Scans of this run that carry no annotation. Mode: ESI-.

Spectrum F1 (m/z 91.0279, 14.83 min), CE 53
50.1998 78
52.5633 87
66.7266 100

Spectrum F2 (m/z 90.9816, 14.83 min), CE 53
56.9569 100

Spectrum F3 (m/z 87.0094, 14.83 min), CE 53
71.4075 83
73.4129 87
77.4650 100
81.8720 98

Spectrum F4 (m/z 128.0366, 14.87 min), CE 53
54.5545 4
54.9598 4
56.5683 4
57.4883 4
69.8364 5
70.5306 4
74.8333 4
94.5892 5
117.3370 5
128.0368 100

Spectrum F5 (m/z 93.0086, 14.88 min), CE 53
51.7720 72
52.6654 75
53.9963 85
55.2198 74
57.3410 100
62.2108 89
77.5601 89

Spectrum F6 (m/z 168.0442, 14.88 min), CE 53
78.9594 100
91.9914 4
168.0451 3

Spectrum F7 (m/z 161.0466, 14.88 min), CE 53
71.4740 81
73.8089 71
78.6213 74
80.5515 80
111.5845 81
147.5841 100

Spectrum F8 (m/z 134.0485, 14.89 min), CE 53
64.0658 15
72.0173 20
107.0376 38
116.0083 47
134.0486 100

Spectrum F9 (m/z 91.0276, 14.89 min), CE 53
67.3754 100

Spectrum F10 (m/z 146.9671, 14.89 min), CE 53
55.0328 6
61.9883 100
63.0511 6
73.0027 7
85.0226 7
91.9905 9

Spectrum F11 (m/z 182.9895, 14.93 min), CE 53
68.9958 100
112.9871 24

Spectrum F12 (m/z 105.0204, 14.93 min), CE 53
59.0138 100
83.8675 16
105.0205 26

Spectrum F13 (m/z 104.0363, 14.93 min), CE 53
72.0094 52
74.0252 100
91.9891 30
104.0361 30

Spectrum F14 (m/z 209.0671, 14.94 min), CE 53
63.7834 32
74.7059 34
79.8079 31
86.4117 40
86.7210 32
91.9901 100
105.1281 34
121.3970 38
122.1706 34
129.4064 34
130.7309 32
173.5047 39

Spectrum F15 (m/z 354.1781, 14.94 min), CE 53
50.3211 68
81.0464 100
88.6622 68
108.6804 75
110.0738 75
162.6204 89
211.4003 81
237.3181 79
241.4603 75

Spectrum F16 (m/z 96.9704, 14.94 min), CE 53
72.7718 4
78.9594 100
79.9578 51
90.3808 4

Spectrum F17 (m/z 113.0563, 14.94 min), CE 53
68.9958 100
113.0566 5

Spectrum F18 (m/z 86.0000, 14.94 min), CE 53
57.4886 41
69.0584 35
69.5708 37
86.0001 100

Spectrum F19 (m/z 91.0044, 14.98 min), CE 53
53.0425 84
74.0673 84
77.0302 99
79.6806 100

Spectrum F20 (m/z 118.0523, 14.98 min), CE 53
72.0094 49
74.0250 100
82.9469 14
91.0588 15
118.0528 33

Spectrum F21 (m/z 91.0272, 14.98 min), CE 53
50.0499 96
50.8643 74
52.0506 87
56.1001 92
67.4803 91
77.9002 100

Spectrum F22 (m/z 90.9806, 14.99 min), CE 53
56.3629 87
57.8285 78
60.4886 84
63.0619 81
81.1735 93
86.7144 100

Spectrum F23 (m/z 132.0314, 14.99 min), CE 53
68.9187 64
91.9879 74
91.9930 100
116.9136 66

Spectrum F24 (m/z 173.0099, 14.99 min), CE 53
51.5196 48
55.6580 48
73.4825 74
87.0093 100
134.3464 62

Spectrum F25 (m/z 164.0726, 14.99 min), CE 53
58.6327 56
74.7015 73
82.1395 60
85.1601 73
124.6368 54
132.1927 68
147.0475 100

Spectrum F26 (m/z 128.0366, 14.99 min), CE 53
80.0067 31
84.9436 100
91.9890 92
124.0436 35

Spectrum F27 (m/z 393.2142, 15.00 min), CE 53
73.0408 89
87.9850 84
91.0403 85
91.9900 100
276.1800 93

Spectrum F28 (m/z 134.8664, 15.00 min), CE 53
59.0135 9
65.0145 43
66.0099 24
79.9289 8
89.0252 41
92.0261 100
134.8666 43

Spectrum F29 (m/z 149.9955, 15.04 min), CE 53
91.9897 62
106.0070 51
139.9879 64
149.9960 100

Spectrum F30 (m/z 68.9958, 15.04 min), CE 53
50.7793 85
51.4937 99
52.1496 93
52.7602 70
59.2228 100
64.8694 85

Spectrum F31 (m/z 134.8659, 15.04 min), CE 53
65.0145 27
66.0098 21
66.0736 7
68.9958 7
89.0251 31
91.9933 13
92.0261 100
127.8680 7
134.8665 48

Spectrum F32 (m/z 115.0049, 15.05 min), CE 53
62.9581 75
69.0639 90
90.8792 78
91.9908 100

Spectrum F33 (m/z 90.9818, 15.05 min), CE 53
49.9993 86
51.1883 87
51.8892 80
52.4800 100
69.2935 94

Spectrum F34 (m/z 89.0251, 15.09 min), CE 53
54.0137 1
62.9504 1
66.0237 1
71.0142 2
87.0097 3
89.0251 100

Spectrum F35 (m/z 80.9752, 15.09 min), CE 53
64.4095 100
67.8760 90
70.5817 89

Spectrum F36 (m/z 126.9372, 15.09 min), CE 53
55.9173 11
80.0421 11
82.9465 100
94.7110 12

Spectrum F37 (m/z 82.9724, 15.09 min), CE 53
66.9597 100

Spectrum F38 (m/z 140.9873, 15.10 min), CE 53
50.7866 69
59.6702 79
60.0843 73
60.2000 81
62.3425 82
65.3634 73
65.6208 72
67.4263 75
74.6570 83
83.4132 100
101.9839 97

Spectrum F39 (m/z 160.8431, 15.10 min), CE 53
91.9904 77
130.0525 56
136.1712 59
160.8437 100

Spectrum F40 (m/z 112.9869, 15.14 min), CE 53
68.9958 100
112.9875 4

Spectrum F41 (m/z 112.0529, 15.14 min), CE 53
59.9035 1
61.0255 1
65.8813 1
70.8786 1
83.0257 1
91.9883 1
91.9935 2
112.0531 100

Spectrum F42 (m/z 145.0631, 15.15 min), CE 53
60.2176 76
65.4492 76
68.9215 90
73.9690 73
88.4673 90
91.9907 95
104.3859 100
106.5785 90

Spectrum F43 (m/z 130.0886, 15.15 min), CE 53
61.9885 100
88.0412 30
91.9907 19
104.0325 20
121.9894 21

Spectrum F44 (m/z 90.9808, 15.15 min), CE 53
55.0575 76
56.0851 64
74.9872 95
83.9207 100

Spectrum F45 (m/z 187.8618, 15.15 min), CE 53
53.9531 16
61.9883 100
141.8694 54
159.8809 21

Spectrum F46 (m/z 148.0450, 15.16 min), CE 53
56.1533 73
61.9170 100
71.6825 76

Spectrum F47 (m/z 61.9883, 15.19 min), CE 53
61.9883 100

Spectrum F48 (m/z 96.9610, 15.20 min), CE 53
78.9594 21
79.9578 39
96.9611 100

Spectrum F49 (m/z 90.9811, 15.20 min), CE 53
54.8250 94
60.0148 100

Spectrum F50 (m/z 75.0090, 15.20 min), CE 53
50.4356 11
53.4026 10
73.0952 12
75.0090 100

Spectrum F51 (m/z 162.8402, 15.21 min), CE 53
61.9880 43
91.9905 93
100.9975 47
121.1546 51
150.1926 50
162.8407 100

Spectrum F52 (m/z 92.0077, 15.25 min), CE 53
52.5764 86
55.1628 100
87.7817 95

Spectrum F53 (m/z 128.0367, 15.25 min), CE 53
59.9269 3
111.9518 4
128.0368 100

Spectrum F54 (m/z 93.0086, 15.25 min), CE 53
65.0144 88
72.0227 100
82.9509 100
93.0103 91

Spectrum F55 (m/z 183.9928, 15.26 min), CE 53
62.0477 8
68.9959 100
69.9995 50
112.9873 8
113.9906 18
158.0597 10

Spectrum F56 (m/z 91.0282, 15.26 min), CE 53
50.0506 78
50.5060 90
58.4021 100
58.9059 87
58.9115 85
84.3535 97

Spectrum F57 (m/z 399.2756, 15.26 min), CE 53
53.1301 80
53.4210 75
54.9021 75
64.9559 88
131.2056 96
147.5323 88
228.4365 98
235.4594 90
352.3435 100

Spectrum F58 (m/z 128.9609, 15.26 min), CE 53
59.3566 29
64.1734 26
70.5219 28
84.9440 100
89.7347 27

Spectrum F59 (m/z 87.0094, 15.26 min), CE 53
52.2494 68
52.8372 58
55.5032 69
55.9876 62
62.1272 63
87.0094 100

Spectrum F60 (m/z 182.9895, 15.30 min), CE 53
68.9959 100
112.9871 24

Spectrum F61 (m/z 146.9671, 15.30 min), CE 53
61.9884 100

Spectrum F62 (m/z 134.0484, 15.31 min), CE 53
65.0147 21
91.9939 23
92.0264 42
107.0377 51
123.1637 23
134.0485 100

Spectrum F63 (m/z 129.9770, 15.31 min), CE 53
56.9885 10
61.9882 100
88.0413 26
91.9926 14
95.8717 11
109.9545 11
124.0095 10

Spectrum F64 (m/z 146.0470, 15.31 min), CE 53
50.7818 63
63.3103 100
69.5266 72
91.9912 97

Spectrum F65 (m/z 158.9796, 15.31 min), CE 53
65.3138 64
91.5014 61
102.9897 100
105.0416 62
106.4930 71

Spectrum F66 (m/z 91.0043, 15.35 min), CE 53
51.9361 92
52.0678 84
52.0705 82
57.0781 92
63.0059 80
63.0108 96
63.9036 87
65.0966 91
76.0532 87
80.0498 95
86.9853 91
89.1140 100

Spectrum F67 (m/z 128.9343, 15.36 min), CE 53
51.1511 15
84.9437 100
88.0915 19
104.3149 20

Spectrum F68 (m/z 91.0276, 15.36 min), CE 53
72.9242 83
72.9930 100
80.9301 97

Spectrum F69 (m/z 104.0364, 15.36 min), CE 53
66.0540 28
72.0093 80
74.0251 100
104.0366 58

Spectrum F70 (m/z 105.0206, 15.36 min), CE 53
57.3625 14
57.7934 14
59.0137 100
85.5492 15
95.7810 15
105.0205 24

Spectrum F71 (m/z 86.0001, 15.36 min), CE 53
55.1937 31
71.4390 26
86.0001 100

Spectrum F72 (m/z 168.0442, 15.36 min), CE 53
78.9594 100
80.4679 11
85.4614 14
91.9910 21
114.7880 12
116.9246 11

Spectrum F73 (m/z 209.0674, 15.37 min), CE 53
79.9817 81
101.9730 91
102.8657 90
123.8510 100
149.0995 97

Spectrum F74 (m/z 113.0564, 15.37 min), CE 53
68.9958 100
113.0566 3

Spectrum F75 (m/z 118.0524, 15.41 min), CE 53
56.0325 9
72.0093 42
74.0250 100
91.9918 14
118.0523 23

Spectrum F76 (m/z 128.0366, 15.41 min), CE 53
52.0697 18
58.9376 19
77.9099 24
84.9437 100
91.9904 35

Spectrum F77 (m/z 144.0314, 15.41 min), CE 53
90.0753 89
91.9932 93
105.0422 100

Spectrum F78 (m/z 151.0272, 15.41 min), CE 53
74.0181 38
91.9932 49
108.0217 82
123.0510 44
151.0273 100

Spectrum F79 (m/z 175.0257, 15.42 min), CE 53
75.3551 46
87.0095 100
91.9911 62
106.6381 55
112.2232 55
171.1784 50

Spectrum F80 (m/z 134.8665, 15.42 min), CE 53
54.0684 6
56.0627 6
65.0146 34
66.0098 17
69.9253 7
89.0251 41
92.0262 100
134.8667 43

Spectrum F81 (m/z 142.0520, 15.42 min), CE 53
77.0448 100
91.9868 79
135.5235 89

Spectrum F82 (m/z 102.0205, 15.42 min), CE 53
62.3900 81
64.0258 77
69.1346 92
87.4667 91
89.9527 100
90.3759 86

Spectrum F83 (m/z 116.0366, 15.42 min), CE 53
58.3950 76
58.4848 78
91.9909 100

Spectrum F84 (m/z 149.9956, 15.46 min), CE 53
52.9464 50
74.1063 47
91.9920 100
102.1356 60
124.0767 51
126.1607 53

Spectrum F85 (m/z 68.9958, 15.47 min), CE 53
51.1956 78
52.7606 76
53.5267 78
55.1238 80
55.3304 76
55.5588 84
58.3261 83
58.5826 89
59.2741 81
59.2919 78
60.7398 87
65.3364 76
65.8017 77
67.3878 100

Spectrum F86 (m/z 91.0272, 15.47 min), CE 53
55.0558 75
69.3947 88
78.3937 95
87.4169 80
88.6985 100
88.8327 77

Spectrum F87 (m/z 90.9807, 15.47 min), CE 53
51.0950 87
52.3946 95
70.7712 100

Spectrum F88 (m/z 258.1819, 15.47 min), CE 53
52.6644 36
85.6734 43
87.4196 44
90.5774 41
91.9900 100
117.5852 49
148.2682 44
258.1839 67

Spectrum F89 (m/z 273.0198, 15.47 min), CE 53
55.5561 20
68.9959 100
91.9904 36
94.2167 24
107.4048 23
118.3865 24
119.6785 26
141.6986 23

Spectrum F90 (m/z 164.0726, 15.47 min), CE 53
70.0038 74
87.1033 95
91.9899 100
157.0516 87

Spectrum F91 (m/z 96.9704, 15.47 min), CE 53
66.6071 4
66.6370 4
78.9595 100
79.9578 71
82.1962 5
82.2011 5

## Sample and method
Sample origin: Mus musculus
Acquired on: Thermo Q Exactive Orbitrap
This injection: material: duodenum intestinal content; treatment: vehicle (saline); time: 4 h after injection; chromatography: HILIC; Merck SeQuant ZIC-HILIC (150 x 2.1 mm, 5 µm); treatment group: Vehicle
Data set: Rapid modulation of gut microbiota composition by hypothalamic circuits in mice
